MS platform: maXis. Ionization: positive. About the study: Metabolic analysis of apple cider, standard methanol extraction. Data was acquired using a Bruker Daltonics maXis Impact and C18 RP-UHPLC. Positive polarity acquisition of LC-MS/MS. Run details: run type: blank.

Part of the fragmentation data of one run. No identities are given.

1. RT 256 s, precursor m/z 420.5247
98.9777 10%, 131.0011 69%, 135.0000 13%, 149.0123 87%, 167.0222 100%, 191.0203 10%, 413.9737 10%

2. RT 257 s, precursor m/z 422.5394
98.9751 13%, 112.9904 15%, 119.0021 14%, 131.0018 69%, 134.9980 11%, 149.0125 100%, 167.0220 97%, 185.0328 14%, 288.3069 11%, 349.0101 13%

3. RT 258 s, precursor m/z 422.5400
131.0008 64%, 149.0118 100%, 153.0094 10%, 167.0241 86%, 185.0366 13%, 351.9631 12%, 413.9743 13%

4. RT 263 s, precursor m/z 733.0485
131.0012 23%, 149.0121 41%, 167.0235 49%, 377.0161 39%, 386.0242 12%, 602.0381 13%, 622.0272 100%, 623.0282 24%, 644.0075 24%

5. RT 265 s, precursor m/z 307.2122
114.0158 7%, 123.0126 4%, 137.0069 17%, 149.0121 6%, 153.0029 28%, 154.0055 5%, 155.0193 35%, 156.9989 13%, 171.0145 100%, 172.0163 18%, 173.0093 5%, 189.0203 5%, 223.1168 7%, 239.1137 6%

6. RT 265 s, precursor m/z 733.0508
131.0029 30%, 149.0121 54%, 167.0224 16%, 223.0520 12%, 376.7407 12%, 377.0160 42%, 386.0200 16%, 397.0369 16%, 602.0281 22%, 621.9002 11%, 622.0289 100%, 623.0319 18%, 644.0106 37%

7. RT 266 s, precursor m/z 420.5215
131.0022 63%, 149.0127 99%, 167.0240 100%, 185.0321 9%, 219.0190 8%, 333.9459 10%, 345.1208 15%, 351.9612 9%, 393.9691 14%, 415.9596 8%

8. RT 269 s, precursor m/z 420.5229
112.9883 10%, 131.0009 37%, 149.0111 100%, 167.0222 91%, 289.9417 9%, 331.9554 9%, 393.9709 16%, 415.9679 9%

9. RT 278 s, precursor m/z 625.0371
540.0058 10%, 622.0294 100%, 623.0320 18%

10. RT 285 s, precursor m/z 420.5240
131.0024 59%, 149.0119 100%, 167.0231 67%, 169.0149 10%, 237.0262 9%

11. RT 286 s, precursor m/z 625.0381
540.0062 11%, 622.0292 100%, 623.0317 18%

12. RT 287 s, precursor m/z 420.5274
98.9763 13%, 116.9848 9%, 131.0024 55%, 134.9978 12%, 149.0133 100%, 167.0235 71%, 393.9667 15%, 413.9908 9%, 415.9712 9%

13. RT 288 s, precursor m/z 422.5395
98.9742 13%, 100.9920 9%, 131.0013 47%, 132.0048 10%, 137.0101 11%, 149.0122 100%, 153.0055 11%, 167.0226 100%, 189.0079 9%, 331.9540 10%, 393.9872 9%

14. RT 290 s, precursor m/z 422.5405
112.9916 16%, 119.0017 10%, 125.9918 10%, 131.0008 44%, 149.0125 65%, 167.0223 100%, 223.0468 11%, 298.0003 10%, 331.9525 12%, 393.9673 14%

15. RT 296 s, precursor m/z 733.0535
131.0027 14%, 149.0129 49%, 167.0213 34%, 377.0166 62%, 602.0140 19%, 622.0283 100%, 623.0217 12%, 644.0092 31%

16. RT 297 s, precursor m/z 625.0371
540.0058 10%, 622.0289 100%, 623.0317 18%

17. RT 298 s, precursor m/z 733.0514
130.9989 15%, 149.0126 50%, 167.0239 41%, 169.0270 14%, 377.0163 60%, 602.0320 22%, 622.0302 100%, 644.0121 27%, 645.0160 13%

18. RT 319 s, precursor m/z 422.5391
98.9751 11%, 112.9913 9%, 131.0014 54%, 137.0112 10%, 149.0129 100%, 167.0231 74%, 185.0345 9%, 393.9735 7%, 413.9770 8%, 415.9796 10%

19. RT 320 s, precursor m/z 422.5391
112.9906 9%, 116.9828 7%, 131.0008 47%, 149.0126 100%, 150.0150 8%, 167.0233 54%, 185.0305 9%, 351.9566 9%, 377.0183 7%, 413.9681 10%

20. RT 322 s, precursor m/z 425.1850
58.9610 9%, 98.9752 12%, 131.0027 56%, 149.0120 100%, 167.0218 43%, 185.0353 12%, 313.1000 9%, 331.9547 7%, 369.1601 9%, 413.9676 7%

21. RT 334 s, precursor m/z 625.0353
540.0062 10%, 622.0294 100%, 623.0323 19%

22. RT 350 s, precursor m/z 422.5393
98.9760 10%, 112.9910 12%, 131.0024 78%, 149.0126 100%, 167.0235 85%, 185.0341 12%, 189.0073 10%, 318.9913 9%, 393.9742 11%, 413.9760 12%, 415.9798 9%

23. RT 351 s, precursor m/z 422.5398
98.9752 15%, 119.0002 12%, 131.0014 53%, 134.9964 7%, 137.0135 9%, 149.0120 100%, 167.0226 64%, 185.0332 10%, 308.9898 7%, 331.9501 9%, 393.9657 8%, 415.9693 10%

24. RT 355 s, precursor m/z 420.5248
98.9762 9%, 112.9911 10%, 116.9856 9%, 131.0019 49%, 149.0116 100%, 167.0221 63%, 393.9632 9%

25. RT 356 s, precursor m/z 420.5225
112.9926 17%, 131.0018 73%, 137.0116 11%, 149.0114 100%, 167.0230 85%, 331.9532 15%, 349.9678 10%

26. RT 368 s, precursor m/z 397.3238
133.9707 6%, 149.0112 8%, 167.0212 9%, 379.3145 100%, 380.3171 32%, 381.3151 7%, 397.3236 8%

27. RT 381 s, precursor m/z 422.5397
98.9741 11%, 119.0022 11%, 131.0023 52%, 149.0128 100%, 167.0229 78%, 170.9971 10%, 393.9730 17%

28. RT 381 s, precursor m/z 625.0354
540.0057 10%, 622.0292 100%, 623.0319 19%

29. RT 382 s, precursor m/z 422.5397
98.9767 15%, 131.0009 43%, 148.9864 8%, 149.0124 100%, 167.0226 67%, 331.9563 10%, 393.9730 8%, 415.9724 9%

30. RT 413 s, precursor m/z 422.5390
119.0034 11%, 120.9791 10%, 131.0038 36%, 134.9948 10%, 149.0118 100%, 167.0242 61%, 321.1492 13%, 331.9602 10%, 415.9704 11%

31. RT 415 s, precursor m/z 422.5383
98.9759 20%, 131.0018 83%, 149.0121 92%, 166.9845 15%, 167.0229 100%, 214.1900 15%, 321.1440 15%, 331.9555 16%

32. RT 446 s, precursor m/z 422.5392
131.0015 67%, 149.0117 100%, 167.0232 48%, 241.0625 18%, 351.9626 19%, 415.9678 18%

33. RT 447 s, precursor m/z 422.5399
112.9942 18%, 131.0026 100%, 149.0123 73%, 167.0236 57%, 290.7755 19%, 355.2152 15%

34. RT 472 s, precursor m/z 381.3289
111.0375 6%, 129.0461 32%, 145.0426 29%, 363.3198 13%, 364.3220 7%, 365.3013 6%, 381.3311 100%

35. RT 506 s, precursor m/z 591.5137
331.2135 14%, 589.4284 4%, 591.5144 100%

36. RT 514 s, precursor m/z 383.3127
97.1028 6%, 338.3368 5%, 381.3304 5%, 383.3128 100%

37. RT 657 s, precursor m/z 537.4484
129.9899 9%, 132.9882 7%, 135.0042 7%, 158.9648 5%, 203.0542 10%, 265.9609 5%, 282.2831 6%, 343.8193 5%, 537.4504 100%

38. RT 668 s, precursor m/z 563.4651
90.9777 8%, 129.9868 5%, 132.9847 3%, 135.0040 4%, 158.9653 13%, 184.9789 4%, 226.9529 5%, 310.3072 3%, 561.3943 4%, 563.4659 100%

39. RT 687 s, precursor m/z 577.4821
129.9889 2%, 135.0021 3%, 158.9616 1%, 575.4142 2%, 575.5005 1%, 577.4810 100%

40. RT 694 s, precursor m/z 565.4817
90.9777 9%, 129.9895 5%, 135.0019 6%, 158.9648 17%, 184.9831 3%, 226.9508 20%, 562.3992 3%, 565.4808 100%
